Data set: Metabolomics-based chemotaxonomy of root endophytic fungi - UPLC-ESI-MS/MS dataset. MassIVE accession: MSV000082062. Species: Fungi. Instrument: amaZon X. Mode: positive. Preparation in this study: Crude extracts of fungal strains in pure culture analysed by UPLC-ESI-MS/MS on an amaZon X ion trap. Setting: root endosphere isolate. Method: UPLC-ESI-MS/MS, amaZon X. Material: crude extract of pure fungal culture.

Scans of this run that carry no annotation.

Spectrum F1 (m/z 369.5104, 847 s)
[
	187.151 34.25
	227.186 45.68
	229.134 37.94
	245.156 46.68
	269.165 57.47
	270.178 41.67
	271.209 34.55
	309.248 36.11
	323.211 92.68
	351.197 100.00
]

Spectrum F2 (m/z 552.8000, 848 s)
[
	282.258 9.28
	296.280 100.00
	297.265 17.40
	300.285 12.88
	534.424 7.98
]

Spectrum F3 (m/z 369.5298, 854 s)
[
	187.133 38.57
	227.114 42.04
	229.154 38.75
	245.129 36.18
	269.159 64.84
	270.225 38.28
	309.248 25.17
	323.292 100.00
	324.270 33.13
	351.181 73.10
]

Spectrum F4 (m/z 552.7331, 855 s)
[
	282.257 20.02
	296.260 100.00
	297.227 38.55
	298.286 87.21
	300.245 28.37
	473.277 18.64
	477.313 48.49
	478.308 16.27
	534.354 31.42
	535.277 45.12
]

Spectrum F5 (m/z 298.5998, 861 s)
[
	124.116 17.63
	157.116 38.67
	182.165 23.52
	211.147 15.60
	237.114 15.66
	239.036 44.36
	254.803 19.43
	255.174 100.00
	268.056 20.10
	270.178 29.57
]

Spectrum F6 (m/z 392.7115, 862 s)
[
	149.030 56.69
	166.993 14.23
	267.119 12.13
	268.130 100.00
	269.174 21.50
	278.708 7.95
	279.089 34.57
	281.144 12.29
	309.179 8.30
	321.119 7.17
]

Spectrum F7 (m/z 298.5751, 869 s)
[
	125.110 78.22
	129.115 33.03
	141.162 68.51
	171.209 25.59
	210.928 38.53
	240.120 55.76
	255.241 25.88
	268.304 100.00
	279.157 28.34
	283.991 31.08
]

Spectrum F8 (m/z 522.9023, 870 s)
[
	270.302 100.00
	271.289 9.52
	296.287 7.31
	298.311 91.26
	299.334 25.22
	439.132 13.15
	440.189 7.15
	441.211 6.31
	477.385 6.54
	504.455 5.70
]

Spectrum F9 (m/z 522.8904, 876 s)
[
	270.293 80.71
	271.329 16.69
	297.092 12.01
	298.333 100.00
	351.115 23.93
	367.127 13.90
	464.403 16.04
	465.307 28.47
	477.270 19.18
	505.389 16.38
]

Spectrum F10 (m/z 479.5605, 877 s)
[
	197.066 100.00
	198.130 11.38
	224.928 11.27
	337.118 8.84
	349.276 14.36
	421.393 11.39
	433.181 10.85
	460.321 11.87
	461.256 16.41
	462.390 14.01
]

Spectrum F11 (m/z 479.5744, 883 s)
[
	197.075 100.00
	239.090 41.70
	391.228 26.61
	421.190 53.27
	435.311 50.73
	437.150 27.98
	460.327 38.82
	461.275 45.17
	462.340 26.83
	463.289 32.71
]

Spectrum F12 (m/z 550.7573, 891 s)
[
	283.172 4.01
	296.352 7.14
	298.324 100.00
	299.352 24.28
	461.225 4.31
	489.213 4.96
	505.268 4.31
	507.318 3.80
	533.155 3.86
	535.389 45.51
]

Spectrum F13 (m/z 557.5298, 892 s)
[
	241.062 28.03
	299.326 30.88
	371.211 32.20
	431.144 100.00
	496.353 22.56
	497.594 21.35
	514.189 26.98
	539.289 39.50
	540.371 24.88
	555.281 23.22
]

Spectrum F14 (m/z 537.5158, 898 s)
[
	185.043 6.42
	197.092 16.24
	213.083 6.76
	255.127 100.00
	256.131 8.65
	476.141 4.20
	502.521 12.74
	503.434 5.04
	518.530 4.63
	520.529 13.28
]

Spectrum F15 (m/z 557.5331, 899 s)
[
	301.146 21.89
	371.189 65.28
	386.655 15.49
	510.155 17.48
	511.349 15.59
	538.405 19.10
	538.573 20.98
	539.317 100.00
	540.359 61.77
	541.167 21.07
]

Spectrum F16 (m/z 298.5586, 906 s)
[
	177.035 40.58
	183.053 100.00
	199.021 53.27
	199.959 51.86
	223.022 27.17
	233.118 96.63
	239.959 42.50
	242.053 39.48
	279.249 67.82
	282.241 33.06
]

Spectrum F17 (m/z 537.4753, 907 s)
[
	255.144 100.00
	256.105 14.12
	401.296 66.41
	402.291 20.00
	477.313 14.17
	491.296 12.56
	497.261 11.00
	517.432 22.99
	518.483 46.46
	519.462 9.94
]

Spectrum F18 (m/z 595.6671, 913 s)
[
	213.167 4.00
	255.110 22.57
	256.083 3.81
	271.113 16.70
	272.144 4.46
	313.159 100.00
	314.179 13.73
	537.366 4.43
]

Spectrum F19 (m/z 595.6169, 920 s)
[
	255.119 42.50
	271.164 13.46
	272.116 3.87
	313.142 100.00
	314.254 11.27
	331.048 3.49
	495.321 4.44
	509.217 3.46
	576.416 4.32
	577.278 3.73
]

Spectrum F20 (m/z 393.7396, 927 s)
[
	199.061 5.71
	211.113 9.29
	251.171 7.33
	267.157 18.47
	268.127 100.00
	269.127 39.33
	270.145 6.56
	309.172 5.91
	335.203 14.61
	375.269 4.73
]

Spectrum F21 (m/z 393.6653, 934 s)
[
	199.065 8.92
	211.111 5.87
	251.159 5.50
	267.116 18.63
	268.132 100.00
	269.111 31.08
	283.230 6.52
	309.138 6.77
	335.159 11.51
	375.204 6.62
]

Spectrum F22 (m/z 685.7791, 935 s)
[
	277.272 27.25
	371.303 30.35
	382.115 26.17
	417.147 29.61
	497.116 66.65
	600.209 44.63
	647.553 27.71
	666.565 38.55
	669.364 51.32
	683.367 100.00
]

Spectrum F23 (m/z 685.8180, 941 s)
[
	372.252 60.89
	405.153 96.92
	419.274 84.23
	441.295 55.66
	611.212 58.59
	616.384 100.00
	617.516 78.96
	625.200 59.57
	640.249 69.43
	641.309 65.23
]

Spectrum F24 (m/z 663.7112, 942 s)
[
	495.235 24.56
	496.213 15.04
	549.277 6.45
	551.266 81.59
	551.845 3.56
	552.261 32.06
	553.324 4.14
	607.302 100.00
	608.303 24.84
]

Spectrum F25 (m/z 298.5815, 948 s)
[
	155.115 84.28
	225.148 93.36
	251.116 55.52
	252.146 34.25
	253.205 11.66
	256.209 64.45
	268.210 53.32
	270.335 100.00
	278.990 12.05
]

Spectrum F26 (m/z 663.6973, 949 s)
[
	336.137 21.26
	449.256 8.54
	495.244 22.55
	496.248 12.60
	543.376 9.85
	549.257 27.49
	551.248 78.76
	552.271 32.28
	607.319 100.00
	608.294 24.90
]

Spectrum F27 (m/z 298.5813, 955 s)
[
	158.141 70.90
	200.178 75.24
	228.084 21.95
	253.177 24.63
	255.116 100.00
	268.223 69.73
	281.115 31.30
]

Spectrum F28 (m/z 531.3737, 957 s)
[
	349.115 100.00
	362.788 43.75
	411.240 46.56
	471.372 34.47
	473.337 45.68
	482.384 46.53
	487.322 79.35
	493.477 34.20
	514.369 38.57
	529.302 68.95
]

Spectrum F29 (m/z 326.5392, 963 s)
[
	184.194 10.07
	186.210 100.00
	187.227 14.56
	283.334 4.43
]

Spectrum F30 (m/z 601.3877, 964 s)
[
	349.162 85.11
	350.072 8.49
	415.244 16.36
	433.307 10.71
	459.282 13.46
	554.281 8.98
	556.113 8.12
	582.459 8.12
	583.327 14.22
	599.389 100.00
]

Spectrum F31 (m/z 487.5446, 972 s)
[
	264.164 41.50
	305.111 100.00
	358.270 30.98
	361.125 30.54
	429.327 82.96
	441.263 48.90
	468.358 44.87
	469.311 46.14
	471.262 80.13
	485.374 56.49
]

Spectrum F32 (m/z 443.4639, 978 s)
[
	175.016 49.49
	261.121 100.00
	299.178 46.88
	306.758 99.41
	374.928 56.74
	384.224 51.66
	385.233 72.46
	397.285 46.78
	399.162 84.38
	427.359 68.07
]

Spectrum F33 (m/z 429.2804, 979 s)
[
	261.053 7.84
	301.165 11.23
	309.276 32.86
	310.278 9.95
	311.235 100.00
	315.116 8.17
	409.217 13.61
	410.203 8.94
	411.220 16.27
	411.403 9.50
]

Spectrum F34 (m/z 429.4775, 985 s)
[
	226.851 7.22
	309.248 37.43
	311.284 100.00
	312.311 6.38
	362.788 8.60
	366.178 7.28
	371.190 24.08
	377.241 6.63
	410.172 6.59
	411.076 6.87
]

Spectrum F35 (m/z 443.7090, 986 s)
[
	259.078 35.11
	261.045 100.00
	309.216 40.48
	311.320 49.63
	374.688 33.84
	385.229 55.13
	397.239 39.33
	399.162 85.60
	425.195 48.88
	427.118 33.15
]

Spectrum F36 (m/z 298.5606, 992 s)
[
	132.960 96.83
	167.084 72.75
	185.111 12.32
	201.022 43.70
	234.959 81.59
	250.022 66.06
	251.241 58.35
	252.802 83.20
	268.116 78.52
	270.210 100.00
]

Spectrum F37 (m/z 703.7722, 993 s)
[
	263.008 7.03
	419.140 49.98
	420.064 8.81
	536.829 4.32
	569.329 100.00
	570.300 13.55
	571.264 4.45
	683.484 5.09
	684.336 5.29
	699.453 6.13
]

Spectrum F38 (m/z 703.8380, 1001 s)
[
	419.183 59.57
	420.088 11.96
	451.772 19.81
	503.141 13.34
	569.332 100.00
	570.283 19.30
	577.286 11.35
	634.705 9.69
	635.088 10.41
	701.446 9.38
]

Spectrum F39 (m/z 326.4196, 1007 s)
[
	184.187 10.32
	186.240 100.00
	187.222 13.62
]

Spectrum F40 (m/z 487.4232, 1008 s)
[
	229.113 33.23
	264.196 39.40
	305.106 87.21
	345.918 24.54
	383.177 24.01
	429.317 65.53
	468.367 26.78
	469.314 25.44
	471.218 29.32
	485.334 100.00
]

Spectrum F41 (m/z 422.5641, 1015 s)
[
	134.111 7.39
	148.130 11.16
	321.170 8.79
	322.182 8.03
	336.242 100.00
	337.233 32.06
	338.262 5.82
	350.220 9.91
	351.264 4.64
	377.284 5.84
]

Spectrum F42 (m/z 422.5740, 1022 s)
[
	134.076 9.77
	148.110 13.10
	195.105 6.68
	321.087 13.87
	322.232 11.22
	336.240 100.00
	337.280 33.89
	350.263 14.84
	351.271 12.03
	377.217 12.43
]

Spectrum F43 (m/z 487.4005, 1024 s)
[
	229.022 29.20
	305.098 100.00
	315.164 24.37
	424.233 20.19
	429.336 55.13
	430.322 22.09
	441.224 52.00
	469.323 55.37
	471.371 20.70
	485.313 96.04
]

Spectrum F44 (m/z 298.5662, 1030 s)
[
	100.024 48.05
	123.115 35.40
	199.986 7.10
	236.115 16.38
	238.959 96.24
	254.239 21.53
	279.147 100.00
]

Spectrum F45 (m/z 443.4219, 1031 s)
[
	261.107 100.00
	306.781 24.98
	367.208 26.25
	385.208 90.67
	397.260 24.60
	399.344 33.50
	424.297 27.08
	425.221 42.94
	426.270 25.17
	441.185 36.67
]

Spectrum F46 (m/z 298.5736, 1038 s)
[
	147.985 10.71
	166.209 20.67
	183.053 39.92
	229.866 100.00
	239.209 16.76
	250.864 19.04
	252.866 14.45
	254.272 58.30
	264.085 50.93
]

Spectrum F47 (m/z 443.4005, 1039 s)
[
	261.096 100.00
	306.780 32.91
	309.299 36.67
	311.255 28.86
	383.253 44.43
	385.332 85.45
	397.195 28.74
	425.248 47.24
	427.243 48.90
	441.384 39.50
]

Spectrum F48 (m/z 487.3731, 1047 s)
[
	305.109 100.00
	315.128 26.64
	320.779 29.25
	401.201 21.48
	429.293 81.74
	430.334 32.45
	441.199 38.28
	471.193 41.19
	471.413 24.98
	485.377 98.29
]

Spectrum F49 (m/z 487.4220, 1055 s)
[
	264.130 27.88
	305.106 62.89
	359.123 25.59
	367.283 22.36
	427.378 27.20
	429.312 100.00
	447.249 28.56
	469.184 32.45
	471.341 26.81
	485.323 31.79
]

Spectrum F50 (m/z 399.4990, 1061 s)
[
	215.031 22.77
	296.243 100.00
	297.186 22.22
	299.137 90.87
	311.244 55.47
	341.221 36.06
	377.047 25.85
	378.148 21.22
	381.105 30.79
	382.354 28.44
]

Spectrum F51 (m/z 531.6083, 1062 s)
[
	349.173 76.61
	433.742 43.60
	457.177 58.11
	473.372 50.05
	483.180 50.00
	495.593 53.08
	512.287 68.26
	513.229 63.28
	514.250 71.92
	515.255 100.00
]

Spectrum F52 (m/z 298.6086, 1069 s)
[
	113.116 34.96
	158.147 56.05
	168.866 70.90
	186.962 100.00
	191.052 24.84
	215.175 52.98
	235.240 52.83
	236.147 21.95
	252.210 23.85
	268.053 59.13
]

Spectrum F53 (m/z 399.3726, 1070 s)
[
	281.326 33.59
	296.318 100.00
	299.090 52.29
	311.370 69.78
	339.127 36.23
	375.741 31.01
	376.722 40.06
	382.396 30.22
	385.892 32.84
	395.654 29.42
]

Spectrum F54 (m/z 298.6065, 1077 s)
[
	161.117 47.61
	193.084 69.78
	199.991 60.50
	219.116 45.78
	261.991 65.72
	268.897 38.62
	273.892 61.04
	280.154 100.00
	295.834 59.67
	296.212 52.49
]

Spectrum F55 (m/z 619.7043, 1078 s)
[
	499.316 100.00
	574.248 38.55
	575.921 37.99
	578.166 29.91
	578.548 41.36
	597.196 30.35
	597.909 41.65
	601.373 50.59
	602.466 87.21
	603.595 34.01
]

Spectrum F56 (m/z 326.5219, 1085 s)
[
	184.226 19.26
	186.181 100.00
	187.164 9.20
	210.178 9.32
	267.116 13.73
	284.688 8.98
	303.783 9.11
	308.152 21.55
	309.100 11.70
	310.991 9.17
]

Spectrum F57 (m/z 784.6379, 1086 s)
[
	599.322 47.97
	607.354 45.97
	740.863 46.88
	742.295 62.70
	761.743 49.73
	762.782 49.76
	764.371 100.00
	765.391 74.46
	765.921 42.41
	766.534 58.35
]

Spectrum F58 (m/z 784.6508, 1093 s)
[
	381.086 76.37
	504.180 66.55
	625.181 73.97
	674.309 71.14
	737.255 83.01
	748.238 87.89
	757.241 63.09
	760.846 87.50
	764.043 100.00
	765.255 68.70
]

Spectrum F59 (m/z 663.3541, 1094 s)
[
	336.138 66.75
	495.239 33.47
	496.286 21.29
	543.295 34.69
	549.272 69.87
	550.232 16.50
	551.229 100.00
	552.278 28.17
	607.297 87.01
	608.298 30.49
]

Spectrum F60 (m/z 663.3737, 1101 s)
[
	336.078 18.30
	495.202 11.70
	543.316 100.00
	543.471 11.63
	544.277 17.50
	549.266 26.78
	551.243 23.32
	552.249 12.13
	607.316 45.65
	608.308 13.59
]

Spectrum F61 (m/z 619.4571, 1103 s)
[
	410.699 4.34
	499.326 100.00
	500.287 31.96
	500.456 4.82
	501.290 5.60
	515.311 5.00
	539.247 12.45
	572.561 4.26
	590.205 3.29
	601.606 3.88
]

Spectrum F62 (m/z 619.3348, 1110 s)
[
	499.300 100.00
	500.332 22.03
	501.312 3.96
	521.652 3.34
	539.284 12.05
	571.562 3.27
	573.570 3.89
	574.673 3.30
	601.270 3.27
	607.318 3.35
]

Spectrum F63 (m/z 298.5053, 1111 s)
[
	167.053 92.19
	171.928 75.78
	199.997 68.16
	241.217 100.00
	254.241 90.53
	257.772 56.25
	269.897 47.46
	274.804 57.76
	280.153 94.29
	281.144 98.19
]

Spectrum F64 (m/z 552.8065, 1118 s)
[
	361.885 100.00
	473.241 21.89
	491.449 26.00
	491.854 18.97
	492.180 22.39
	494.168 19.07
	523.232 19.80
	523.647 18.37
	523.863 14.76
	534.264 17.32
]

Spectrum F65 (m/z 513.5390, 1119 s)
[
	434.264 75.05
	486.566 100.00
	486.943 59.67
	490.852 46.92
	491.376 78.42
	492.996 69.04
	493.463 91.36
	504.415 55.47
	505.014 68.51
	505.838 55.47
]

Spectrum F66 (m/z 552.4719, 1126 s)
[
	361.858 100.00
	362.889 12.38
	491.042 19.46
	491.326 13.34
	491.851 15.87
	492.320 11.33
	493.148 14.17
	494.661 15.04
	523.339 12.16
	534.271 20.21
]

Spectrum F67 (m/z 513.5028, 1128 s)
[
	486.531 65.28
	487.276 57.47
	490.841 92.14
	492.516 100.00
	495.236 70.41
	504.570 95.61
	504.842 60.25
	505.400 60.64
	505.819 77.25
	506.492 68.90
]

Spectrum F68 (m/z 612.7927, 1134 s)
[
	552.718 100.00
	553.723 32.59
	565.613 4.35
	566.718 32.67
	567.748 4.92
	571.541 5.49
	571.938 4.51
	573.213 7.76
	573.680 9.80
	574.155 5.97
]

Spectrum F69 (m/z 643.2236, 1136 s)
[
	494.104 78.18
	550.909 82.03
	562.357 83.62
	577.705 92.71
	590.085 76.49
	595.806 100.00
	618.650 87.32
	621.162 89.17
	624.306 97.28
	627.634 78.18
]

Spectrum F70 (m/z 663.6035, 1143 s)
[
	495.277 36.40
	496.141 21.30
	551.279 94.29
	552.204 30.32
	552.432 17.36
	607.319 100.00
	608.277 27.47
	618.522 10.29
	647.222 9.94
	654.305 13.33
]

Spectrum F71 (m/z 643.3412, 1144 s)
[
	196.091 100.00
	346.022 54.30
	357.084 70.75
	535.491 63.28
	601.404 66.06
	614.991 51.81
	619.303 58.40
	619.515 84.13
	624.286 66.60
	627.990 75.93
]

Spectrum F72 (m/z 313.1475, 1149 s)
[
	109.031 100.00
	123.076 36.25
	134.116 37.40
	137.080 49.41
	201.053 80.37
	237.061 46.92
	253.064 65.53
	271.199 53.03
	277.055 61.87
	294.109 100.00
]

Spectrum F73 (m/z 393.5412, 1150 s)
[
	173.086 33.76
	225.070 21.52
	251.116 45.24
	267.095 39.36
	268.079 100.00
	269.072 39.06
	335.140 16.69
	364.241 17.93
	375.163 17.00
	377.226 28.20
]

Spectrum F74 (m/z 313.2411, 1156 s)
[
	109.123 23.79
	111.084 69.87
	123.084 100.00
	124.966 66.21
	185.102 77.83
	219.209 19.86
	257.296 53.66
	259.116 32.25
	271.053 24.18
	285.772 27.12
]

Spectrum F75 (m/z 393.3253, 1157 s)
[
	128.013 15.31
	159.084 11.70
	267.097 15.72
	268.084 100.00
	269.198 32.03
	270.240 26.10
	335.133 13.04
	371.273 27.37
	371.996 13.81
	376.326 12.24
]
